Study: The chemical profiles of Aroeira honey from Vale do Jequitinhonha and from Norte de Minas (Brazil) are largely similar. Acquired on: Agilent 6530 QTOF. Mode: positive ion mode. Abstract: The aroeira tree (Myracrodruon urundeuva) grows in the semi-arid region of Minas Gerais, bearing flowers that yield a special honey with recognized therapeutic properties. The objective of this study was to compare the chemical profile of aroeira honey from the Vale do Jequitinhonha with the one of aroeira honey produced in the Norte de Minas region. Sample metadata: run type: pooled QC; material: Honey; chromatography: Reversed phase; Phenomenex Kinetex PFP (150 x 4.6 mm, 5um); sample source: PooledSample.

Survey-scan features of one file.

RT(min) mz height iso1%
2.70 435.635 2.2e3 73
2.70 264.145 2.1e3 -
2.70 434.119 2.0e3 -
2.70 156.102 2.0e3 -
2.70 428.117 1.9e3 -
2.70 182.534 1.8e3 -
2.70 190.109 1.7e3 -
2.70 511.163 1.6e3 -
2.70 200.091 1.4e3 -
2.70 451.612 1.4e3 -
2.70 622.165 1.2e3 -
2.70 284.998 1.2e3 -
2.70 135.045 1.1e3 -
2.70 225.035 1.1e3 -
2.70 198.076 1.1e3 -
2.71 664.207 4.1e3 -
2.71 331.061 3.6e3 -
2.71 502.155 3.4e3 -
2.71 264.077 3.0e3 -
2.71 739.158 2.7e3 -
2.71 245.051 2.6e3 -
2.71 125.047 2.3e3 -
2.71 293.170 2.2e3 -
2.71 657.071 1.5e3 -
2.71 101.023 1.5e3 -
2.71 365.060 1.5e3 -
2.71 470.185 1.4e3 -
2.71 275.159 1.4e3 -
2.71 307.100 1.4e3 -
2.71 313.050 1.4e3 -
2.71 391.285 1.2e3 -
2.71 184.096 1.1e3 -
2.72 397.043 3.5e3 -
2.72 354.106 3.4e3 33
2.72 273.073 2.7e3 -
2.72 301.050 2.4e3 -
2.72 280.059 2.1e3 -
2.72 243.017 2.1e3 -
2.72 176.967 2.0e3 -
2.72 152.023 1.8e3 -
2.72 625.121 1.5e3 -
2.72 196.097 1.4e3 -
2.72 206.978 1.4e3 -
2.73 182.996 4.2e3 -
2.73 369.030 3.7e3 30
2.73 533.154 2.5e3 -
2.73 136.044 2.2e3 -
2.73 379.032 2.0e3 -
2.73 211.018 1.9e3 -
2.73 265.052 1.8e3 -
2.74 277.050 4.0e3 -
2.74 198.969 3.9e3 -
2.74 174.043 2.1e3 -
2.74 283.039 1.9e3 -
2.74 435.018 1.8e3 -
2.74 759.163 1.7e3 -
2.74 207.030 1.7e3 -
2.74 243.011 1.6e3 -
2.74 224.987 1.5e3 -
2.74 102.996 1.2e3 -
2.74 252.955 1.1e3 -
2.75 189.012 2.0e3 -
2.75 275.070 1.7e3 -
2.75 168.959 1.4e3 -
2.75 218.980 1.2e3 -
2.75 453.027 1.2e3 -
2.75 321.008 1.2e3 -
2.75 114.948 3.7e3 -
2.75 219.018 3.5e3 -
2.75 167.023 2.9e3 -
2.75 152.986 2.8e3 -
2.75 295.011 2.7e3 -
2.75 114.997 2.0e3 -
2.75 156.959 1.6e3 -
2.75 581.096 1.5e3 -
2.75 207.027 1.5e3 -
2.75 351.021 1.4e3 -
2.75 123.044 1.4e3 -
2.75 213.008 1.4e3 -
2.75 309.012 1.4e3 -
2.75 190.106 1.3e3 -
2.75 288.108 1.2e3 -
2.76 234.990 3.9e3 -
2.76 307.011 3.5e3 -
2.76 191.541 3.4e3 -
2.76 291.039 3.0e3 -
2.76 495.020 2.6e3 -
2.76 241.028 2.5e3 -
2.76 229.029 2.4e3 -
2.76 277.090 2.4e3 -
2.76 387.040 2.3e3 -
2.76 233.126 2.3e3 -
2.76 597.110 2.2e3 -
2.76 132.102 2.2e3 -
2.76 171.023 1.8e3 -
2.76 107.049 1.4e3 -
2.76 257.051 1.1e3 -
2.77 143.019 4.5e3 -
2.77 281.573 3.7e3 -
2.77 146.023 3.2e3 -
2.77 183.049 2.3e3 -
2.77 140.963 1.8e3 -
2.77 204.980 1.6e3 -
2.77 279.000 1.6e3 -
2.77 156.021 1.3e3 -
2.77 152.071 1.2e3 -
2.77 185.005 1.2e3 -
2.77 339.022 1.1e3 -
2.78 129.052 1.6e3 -
2.78 183.025 1.5e3 -
2.78 387.096 1.3e3 -
2.79 187.019 4.6e3 -
2.79 289.053 1.9e3 -
2.79 311.142 1.3e3 -
2.79 548.152 1.2e3 -
2.79 298.109 1.2e3 -
2.79 279.073 1.1e3 -
2.80 205.065 1.5e3 -
2.80 362.147 1.3e3 -
2.80 113.963 1.2e3 -
2.80 185.039 4.4e3 -
2.80 280.131 2.6e3 -
2.80 310.147 2.1e3 -
2.80 230.100 2.0e3 -
2.80 131.016 1.6e3 -
2.80 144.021 1.2e3 -
2.81 158.081 2.8e3 -
2.81 265.001 2.6e3 -
2.81 577.155 2.0e3 -
2.81 207.058 1.7e3 -
2.81 197.037 1.5e3 -
2.81 821.160 1.4e3 -
2.81 608.191 1.4e3 -
2.81 284.999 1.3e3 -
2.81 112.997 1.3e3 -
2.81 306.155 1.2e3 -
2.81 183.021 1.2e3 -
2.81 116.012 1.1e3 -
2.81 627.120 1.1e3 -
2.82 307.061 4.0e3 -
2.82 249.031 3.4e3 -
2.82 230.055 3.3e3 -
2.82 397.094 3.1e3 -
2.82 173.029 2.7e3 -
2.82 441.179 2.5e3 -
2.82 465.068 2.4e3 -
2.82 321.050 2.2e3 -
2.82 445.113 1.9e3 -
2.82 161.060 1.6e3 -
2.82 362.978 1.3e3 -
2.82 293.067 1.1e3 -
2.82 184.070 1.1e3 -
2.83 125.021 4.0e3 -
2.83 415.102 3.7e3 -
2.83 295.063 3.4e3 -
2.83 128.986 3.1e3 -
2.83 198.112 2.9e3 -
2.83 170.034 2.4e3 -
2.83 309.049 2.3e3 -
2.83 287.072 2.3e3 -
2.83 325.022 1.8e3 -
2.83 130.991 1.6e3 -
2.83 288.081 1.4e3 -
2.83 103.039 1.2e3 -
2.84 106.066 4.7e3 -
2.84 150.027 4.4e3 -
2.84 125.071 3.5e3 -
2.84 122.096 3.1e3 -
2.84 204.086 2.0e3 -
2.84 110.013 1.7e3 -
2.84 325.072 1.7e3 -
2.84 137.016 1.6e3 -
2.84 102.997 1.3e3 -
2.84 157.046 1.2e3 -
2.84 336.096 1.1e3 -
2.85 205.030 2.2e3 -
2.85 319.148 1.9e3 -
2.85 274.132 1.8e3 -
2.85 463.069 1.7e3 -
2.85 101.008 1.6e3 -
2.85 266.993 1.5e3 -
2.85 175.019 1.5e3 -
2.85 157.050 1.3e3 -
2.85 129.055 1.2e3 -
2.85 257.058 1.1e3 -
2.85 511.087 1.1e3 -
2.85 161.029 3.1e3 -
2.85 411.093 1.8e3 -
2.85 274.091 1.5e3 -
2.85 190.107 1.4e3 -
2.85 215.014 1.3e3 -
2.85 483.169 1.1e3 -
2.85 350.073 1.1e3 -
2.86 433.020 2.6e3 -
2.86 140.986 2.4e3 -
2.86 159.023 2.3e3 -
2.86 390.139 2.3e3 -
2.86 208.100 1.8e3 -
2.86 273.073 1.8e3 -
2.86 200.546 1.7e3 -
2.86 337.161 1.7e3 -
2.86 304.103 1.2e3 -
2.87 319.063 4.5e3 -
2.87 126.948 3.9e3 -
2.87 110.048 3.0e3 -
2.87 199.059 1.9e3 -
2.87 230.103 1.5e3 -
2.87 129.013 1.4e3 -
2.87 369.079 1.3e3 -
2.88 422.165 3.8e3 31
2.88 191.542 2.2e3 -
2.88 133.050 2.2e3 -
2.88 468.170 1.6e3 -
2.88 298.114 1.3e3 -
2.88 276.145 1.3e3 -
2.88 189.041 1.2e3 -
2.89 124.040 3.4e3 -
2.89 280.063 2.9e3 -
2.89 199.024 1.6e3 -
2.89 481.150 1.2e3 -
2.90 168.957 1.4e3 -
2.90 321.010 1.3e3 -
2.91 313.100 1.9e3 -
2.91 131.017 1.8e3 -
2.91 300.111 1.7e3 -
2.91 417.048 1.5e3 -
2.91 261.029 1.5e3 -
2.91 511.152 1.4e3 -
2.91 127.071 1.3e3 -
2.91 215.018 1.1e3 -
2.91 128.952 1.1e3 -
2.91 142.086 2.2e3 -
2.91 212.054 2.1e3 -
2.91 335.133 1.4e3 -
2.91 310.142 1.3e3 -
2.91 462.164 1.2e3 -
2.92 122.097 2.4e3 -
2.92 333.080 1.7e3 -
2.92 481.080 1.5e3 -
2.92 143.083 1.3e3 -
2.92 427.078 1.3e3 -
2.92 407.113 1.2e3 -
2.92 254.994 1.2e3 -
2.92 361.162 1.1e3 -
2.93 379.175 3.4e3 -
2.93 124.992 2.7e3 -
2.93 451.030 2.5e3 -
2.93 291.041 2.4e3 -
2.93 302.143 2.0e3 -
2.93 126.969 1.7e3 -
2.93 322.147 1.6e3 -
2.93 211.017 1.2e3 -
2.93 274.088 1.2e3 -
2.93 329.171 1.1e3 -
2.94 120.056 2.2e3 -
2.94 289.050 2.2e3 -
2.94 182.965 1.6e3 -
2.94 525.139 1.4e3 -
2.94 513.029 1.2e3 -
2.94 451.143 1.2e3 -
2.95 173.028 1.9e3 -
2.95 252.956 1.7e3 -
2.95 136.077 1.5e3 -
2.95 273.104 1.3e3 -
2.95 279.159 1.1e3 -
2.96 332.967 3.2e3 -
2.96 437.056 2.4e3 -
2.96 259.084 2.1e3 -
2.96 180.066 2.0e3 -
2.96 289.004 1.7e3 -
2.96 273.068 1.2e3 -
2.96 204.056 4.1e3 -
2.96 154.087 3.8e3 -
2.96 161.025 2.1e3 -
2.96 205.063 1.5e3 -
2.96 303.069 1.5e3 -
2.96 486.185 1.4e3 -
2.96 481.152 1.3e3 -
2.96 144.983 1.2e3 -
2.96 273.108 1.2e3 -
2.97 259.080 2.4e3 -
2.97 288.109 2.3e3 -
2.97 272.964 2.1e3 -
2.97 120.053 1.9e3 -
2.97 280.097 1.7e3 -
2.97 305.136 1.6e3 -
2.97 206.976 1.5e3 -
2.97 109.048 1.5e3 -
2.97 423.109 1.4e3 -
2.97 271.082 1.4e3 -
2.97 290.094 1.4e3 -
2.98 132.102 1.1e3 -
2.99 265.024 2.9e3 -
2.99 247.080 2.6e3 -
2.99 200.091 2.0e3 -
2.99 301.053 1.3e3 -
2.99 284.998 1.1e3 -
2.99 320.104 1.1e3 -
3.00 479.047 2.7e3 -
3.00 114.065 1.9e3 -
3.00 125.018 1.4e3 -
3.00 350.112 1.3e3 -
3.00 599.109 1.1e3 -
3.01 217.117 2.2e3 -
3.01 460.201 1.7e3 -
3.01 272.112 1.1e3 -
3.02 191.539 2.3e3 -
3.02 333.115 2.1e3 -
3.02 212.925 2.0e3 -
3.02 622.256 1.2e3 -
3.02 215.012 1.2e3 -
3.02 305.147 1.2e3 -
3.02 393.101 2.4e3 -
3.02 259.079 2.0e3 -
3.02 180.974 1.7e3 -
3.02 142.994 1.3e3 -
3.02 330.087 1.2e3 -
3.03 241.024 1.5e3 -
3.03 272.966 1.4e3 -
3.03 261.033 1.2e3 -
3.04 245.062 3.1e3 -
3.04 318.128 2.6e3 -
3.04 511.162 1.3e3 -
3.04 273.109 1.1e3 -
3.05 258.133 1.9e3 -
3.05 202.108 1.5e3 -
3.05 150.077 1.5e3 -
3.05 158.080 1.4e3 -
3.05 196.952 1.3e3 -
3.05 206.978 1.2e3 -
3.06 172.097 4.9e3 -
3.06 144.066 3.7e3 -
3.06 302.084 1.8e3 -
3.06 109.943 1.3e3 -
3.06 318.153 1.2e3 -
3.06 173.030 1.2e3 -
3.07 106.066 4.8e3 -
3.07 279.040 2.3e3 -
3.07 121.029 2.0e3 -
3.07 156.959 1.2e3 -
3.07 329.167 1.2e3 -
3.07 498.063 1.1e3 -
3.07 279.156 1.7e3 -
3.07 142.949 1.2e3 -
3.07 290.163 1.1e3 -
3.08 261.096 3.8e3 -
3.08 130.992 2.6e3 -
3.08 377.106 2.5e3 -
3.08 436.061 1.3e3 -
3.08 289.050 1.3e3 -
3.09 301.017 1.9e3 -
3.09 114.065 1.9e3 -
3.10 141.004 1.6e3 -
3.10 174.113 1.5e3 -
3.10 144.980 1.5e3 -
3.10 128.108 1.4e3 -
3.10 215.015 1.1e3 -
3.11 171.021 1.8e3 -
3.11 261.029 1.4e3 -
3.11 112.956 1.3e3 -
3.11 191.541 1.2e3 -
3.11 265.052 1.1e3 -
3.12 314.085 4.6e3 24
3.12 298.115 2.9e3 -
3.12 307.015 1.4e3 -
3.12 331.064 1.4e3 -
3.12 128.985 1.1e3 -
3.12 265.023 3.6e3 -
3.12 156.102 2.0e3 -
3.12 180.976 1.8e3 -
3.12 125.071 1.8e3 -
3.12 172.060 1.5e3 -
3.12 168.067 1.4e3 -
3.13 161.068 3.2e3 -
3.13 109.051 1.7e3 -
3.13 272.964 1.6e3 -
3.13 100.932 1.5e3 -
3.13 113.021 1.5e3 -
3.13 249.041 1.2e3 -
3.13 205.067 1.1e3 -
3.13 270.097 1.1e3 -
3.13 283.002 1.1e3 -
3.14 242.063 1.7e3 -
3.14 347.153 1.3e3 -
3.14 264.994 1.3e3 -
3.14 353.302 1.1e3 -
3.15 160.097 2.0e3 -
3.15 258.131 1.6e3 -
3.15 311.140 1.3e3 -
3.15 332.135 1.2e3 -
3.15 479.138 1.1e3 -
3.15 305.158 1.1e3 -
3.17 167.031 1.3e3 -
3.17 170.083 1.2e3 -
3.17 241.025 1.2e3 -
3.18 128.953 1.5e3 -
3.18 146.081 2.3e3 -
3.18 319.102 1.6e3 -
3.18 261.130 1.3e3 -
3.18 112.957 1.3e3 -
